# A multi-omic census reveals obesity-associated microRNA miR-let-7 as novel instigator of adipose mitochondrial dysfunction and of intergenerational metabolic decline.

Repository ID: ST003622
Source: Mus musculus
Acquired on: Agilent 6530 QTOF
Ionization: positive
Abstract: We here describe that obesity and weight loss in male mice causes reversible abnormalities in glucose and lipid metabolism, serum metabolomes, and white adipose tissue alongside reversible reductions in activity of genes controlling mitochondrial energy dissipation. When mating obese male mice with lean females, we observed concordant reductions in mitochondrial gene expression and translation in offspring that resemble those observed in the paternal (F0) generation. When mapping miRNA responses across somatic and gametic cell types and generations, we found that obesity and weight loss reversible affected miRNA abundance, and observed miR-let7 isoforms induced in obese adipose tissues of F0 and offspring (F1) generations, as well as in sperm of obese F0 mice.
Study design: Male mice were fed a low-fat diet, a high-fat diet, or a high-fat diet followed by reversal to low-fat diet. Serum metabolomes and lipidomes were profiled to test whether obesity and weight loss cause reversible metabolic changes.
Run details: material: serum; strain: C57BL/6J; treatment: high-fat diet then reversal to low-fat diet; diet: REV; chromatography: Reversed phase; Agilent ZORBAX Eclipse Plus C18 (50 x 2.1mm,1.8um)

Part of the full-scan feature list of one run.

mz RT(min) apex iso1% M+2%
382.766 0.91 2.0e3 - -
276.880 0.91 2.0e3 - -
450.753 0.91 1.7e3 - -
334.837 0.91 1.6e3 - -
326.802 0.91 1.4e3 - -
394.792 0.91 1.3e3 - -
508.712 0.91 1.1e3 - -
452.749 0.91 9.7e2 - -
704.638 0.91 9.2e2 - -
282.830 0.91 8.7e2 - -
466.729 0.91 8.0e2 - -
211.142 0.92 4.3e3 19 -
98.919 0.92 2.2e3 - -
322.811 0.92 1.4e3 - -
384.763 0.92 1.3e3 - -
440.725 0.92 1.3e3 - -
380.768 0.92 1.1e3 - -
820.556 0.92 7.1e2 - -
189.159 0.92 2.5e3 - -
112.895 0.92 1.5e3 - -
634.656 0.92 7.5e2 - -
348.079 0.93 3.4e3 12 -
213.072 0.93 7.7e2 - -
113.021 0.94 3.3e3 - -
225.034 0.94 3.3e3 - -
134.019 0.94 7.8e2 - -
188.175 0.94 1.2e3 - -
256.821 0.95 4.1e3 - -
138.906 0.95 3.2e3 - -
221.028 0.95 2.8e3 - -
496.840 0.95 2.6e3 - -
372.740 0.95 2.6e3 - -
314.779 0.95 2.5e3 - -
140.903 0.95 2.2e3 - -
430.697 0.95 2.0e3 - -
432.693 0.95 1.9e3 - -
151.047 0.95 1.8e3 - -
200.861 0.95 1.6e3 - -
312.783 0.95 1.4e3 - -
446.670 0.95 1.3e3 - -
388.712 0.95 1.2e3 - -
448.667 0.95 1.1e3 - -
844.589 0.95 1.1e3 - -
330.754 0.95 1.1e3 - -
376.734 0.95 1.0e3 - -
862.564 0.95 1.0e3 - -
846.592 0.95 9.7e2 - -
860.566 0.95 9.4e2 - -
798.418 0.95 9.3e2 - -
332.749 0.95 9.1e2 - -
185.960 0.95 8.9e2 - -
506.627 0.95 8.7e2 - -
306.959 0.95 8.5e2 - -
902.548 0.95 8.1e2 - -
918.521 0.95 8.0e2 - -
566.586 0.95 7.7e2 - -
920.524 0.95 7.6e2 - -
562.585 0.95 7.3e2 - -
482.832 0.95 7.2e2 - -
521.733 0.95 7.1e2 - -
788.628 0.95 6.9e2 - -
376.930 0.95 4.0e3 - -
494.842 0.95 3.8e3 - -
263.009 0.95 3.2e3 - -
254.824 0.95 2.9e3 - -
492.846 0.95 2.9e3 - -
374.735 0.95 1.8e3 - -
285.903 0.95 1.7e3 - -
159.075 0.95 1.6e3 - -
350.049 0.95 1.5e3 - -
227.946 0.95 1.4e3 - -
164.029 0.95 1.4e3 - -
370.741 0.95 1.3e3 - -
490.652 0.95 1.3e3 - -
488.654 0.95 1.2e3 - -
343.863 0.95 1.2e3 - -
550.607 0.95 1.1e3 - -
668.718 0.95 1.0e3 - -
548.608 0.95 1.0e3 - -
552.800 0.95 9.1e2 - -
612.758 0.95 9.0e2 - -
564.583 0.95 8.9e2 - -
109.029 0.95 8.1e2 - -
904.544 0.95 7.4e2 - -
512.814 0.95 7.2e2 - -
786.636 0.95 6.8e2 - -
403.821 0.95 6.7e2 - -
85.029 0.96 3.4e3 - -
126.022 0.96 2.4e3 - -
127.040 0.96 2.4e3 - -
97.028 0.96 2.0e3 - -
309.131 0.96 1.8e3 - -
102.055 0.96 1.7e3 - -
200.858 0.96 1.6e3 - -
214.058 0.96 1.3e3 - -
98.984 0.96 1.3e3 - -
510.814 0.96 1.2e3 - -
441.074 0.96 1.0e3 - -
345.861 0.96 9.7e2 - -
492.647 0.96 8.7e2 - -
